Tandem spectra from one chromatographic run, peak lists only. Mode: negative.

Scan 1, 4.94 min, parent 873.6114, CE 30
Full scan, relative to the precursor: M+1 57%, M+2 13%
465.3192 -> 10000,
466.3224 -> 5806

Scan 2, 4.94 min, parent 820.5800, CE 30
407.2792 -> 2437,
408.2826 -> 6636,
409.2852 -> 10000,
410.2879 -> 8345,
411.2907 -> 4072,
412.2961 -> 665

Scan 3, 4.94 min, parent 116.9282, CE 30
99.9257 -> 144,
116.9282 -> 10000

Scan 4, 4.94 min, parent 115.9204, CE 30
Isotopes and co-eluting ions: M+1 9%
99.9256 -> 435,
115.9204 -> 10000

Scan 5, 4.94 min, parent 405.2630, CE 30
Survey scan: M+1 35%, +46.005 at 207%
361.2743 -> 138,
405.2629 -> 10000

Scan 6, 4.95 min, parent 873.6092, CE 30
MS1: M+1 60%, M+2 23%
465.3150 -> 10000,
466.3214 -> 565

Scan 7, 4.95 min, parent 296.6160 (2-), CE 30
96.9598 -> 330,
296.6158 -> 10000,
496.2723 -> 341,
497.2766 -> 76

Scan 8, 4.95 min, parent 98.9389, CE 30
55.0187 -> 108,
98.9389 -> 10000

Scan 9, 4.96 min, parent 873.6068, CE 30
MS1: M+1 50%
465.3135 -> 10000,
466.3182 -> 592

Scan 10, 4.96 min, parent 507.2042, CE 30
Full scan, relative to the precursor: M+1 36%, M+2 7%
80.9649 -> 572,
100.9334 -> 1210,
101.9336 -> 592,
102.9316 -> 599,
116.9283 -> 2289,
117.9283 -> 618,
118.9267 -> 543,
140.0112 -> 687,
281.2479 -> 3718,
305.1236 -> 10000,
447.2137 -> 1171,
473.1872 -> 3296,
490.1924 -> 635,
491.1970 -> 8911

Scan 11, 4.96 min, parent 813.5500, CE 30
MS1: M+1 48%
405.2629 -> 10000,
406.2666 -> 498,
407.2787 -> 6108

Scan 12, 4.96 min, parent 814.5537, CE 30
405.2636 -> 632,
407.2781 -> 10000

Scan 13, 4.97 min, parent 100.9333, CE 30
99.9257 -> 101,
100.9333 -> 10000,
101.0243 -> 62

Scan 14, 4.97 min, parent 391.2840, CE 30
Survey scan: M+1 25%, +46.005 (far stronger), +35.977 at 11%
391.1779 -> 171,
391.2829 -> 10000,
391.3883 -> 53,
391.4174 -> 65

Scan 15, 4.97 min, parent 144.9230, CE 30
100.9333 -> 10000

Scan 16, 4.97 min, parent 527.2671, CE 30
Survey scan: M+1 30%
78.9857 -> 59,
96.9599 -> 430,
98.9556 -> 70,
116.9282 -> 80,
152.9954 -> 140,
527.2659 -> 10000

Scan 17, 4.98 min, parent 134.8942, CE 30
117.9171 -> 50,
134.8942 -> 10000

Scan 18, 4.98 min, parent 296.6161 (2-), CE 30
96.9599 -> 343,
296.6159 -> 10000,
298.1187 -> 79,
496.2725 -> 373,
497.2772 -> 97

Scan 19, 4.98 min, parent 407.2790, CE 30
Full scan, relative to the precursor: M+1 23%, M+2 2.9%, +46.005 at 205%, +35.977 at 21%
407.1362 -> 69,
407.2783 -> 10000,
407.3919 -> 61,
407.4203 -> 78

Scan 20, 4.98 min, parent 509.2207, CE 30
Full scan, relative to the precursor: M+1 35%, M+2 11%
80.9650 -> 1084,
96.9602 -> 660,
100.9337 -> 538,
116.9282 -> 10000,
140.0113 -> 1450,
152.9954 -> 657,
281.2480 -> 5903,
305.1237 -> 4502,
463.3027 -> 414,
473.1876 -> 919,
491.1980 -> 2493

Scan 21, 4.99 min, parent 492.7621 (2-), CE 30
288.6188 -> 1248,
296.6160 -> 10000,
297.1178 -> 3308,
297.6159 -> 1053

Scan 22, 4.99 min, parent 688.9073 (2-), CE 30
288.6190 -> 1731,
289.1209 -> 475,
295.6078 -> 518,
296.6161 -> 10000,
297.1178 -> 2329

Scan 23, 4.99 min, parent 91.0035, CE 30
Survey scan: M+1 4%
44.9981 -> 10000

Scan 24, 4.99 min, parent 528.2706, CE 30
58.5863 -> 169,
58.6978 -> 425,
96.9599 -> 452,
528.2697 -> 10000

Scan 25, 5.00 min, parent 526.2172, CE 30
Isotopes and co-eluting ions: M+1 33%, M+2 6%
78.9589 -> 1370,
96.9599 -> 2883,
116.9283 -> 3064,
117.9284 -> 1151,
152.9955 -> 10000,
153.9988 -> 1608,
154.9998 -> 816,
171.0064 -> 411,
437.2665 -> 677,
438.2699 -> 3352,
439.2722 -> 1469,
490.2009 -> 782

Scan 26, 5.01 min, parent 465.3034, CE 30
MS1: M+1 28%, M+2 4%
96.9599 -> 805,
465.3029 -> 10000

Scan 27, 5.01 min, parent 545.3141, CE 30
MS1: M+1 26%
80.9651 -> 82,
116.9286 -> 74,
152.9959 -> 56,
499.1729 -> 153,
545.3137 -> 10000

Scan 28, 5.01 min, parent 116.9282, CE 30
99.9256 -> 142,
116.9282 -> 10000

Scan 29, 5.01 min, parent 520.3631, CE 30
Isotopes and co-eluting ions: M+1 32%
130.0870 -> 631,
520.3619 -> 10000

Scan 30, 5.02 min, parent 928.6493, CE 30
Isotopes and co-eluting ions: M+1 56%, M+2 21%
520.3625 -> 10000,
521.3659 -> 751

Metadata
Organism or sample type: Mus musculus
MS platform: Thermo Orbitrap Exploris 120
This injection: strain: C57BL/6J; extract: 80% methanol-water; time: 8 weeks; material: ileal contents; dose: 12 mg/kg; treatment: sodium fluoride (gavage)
Data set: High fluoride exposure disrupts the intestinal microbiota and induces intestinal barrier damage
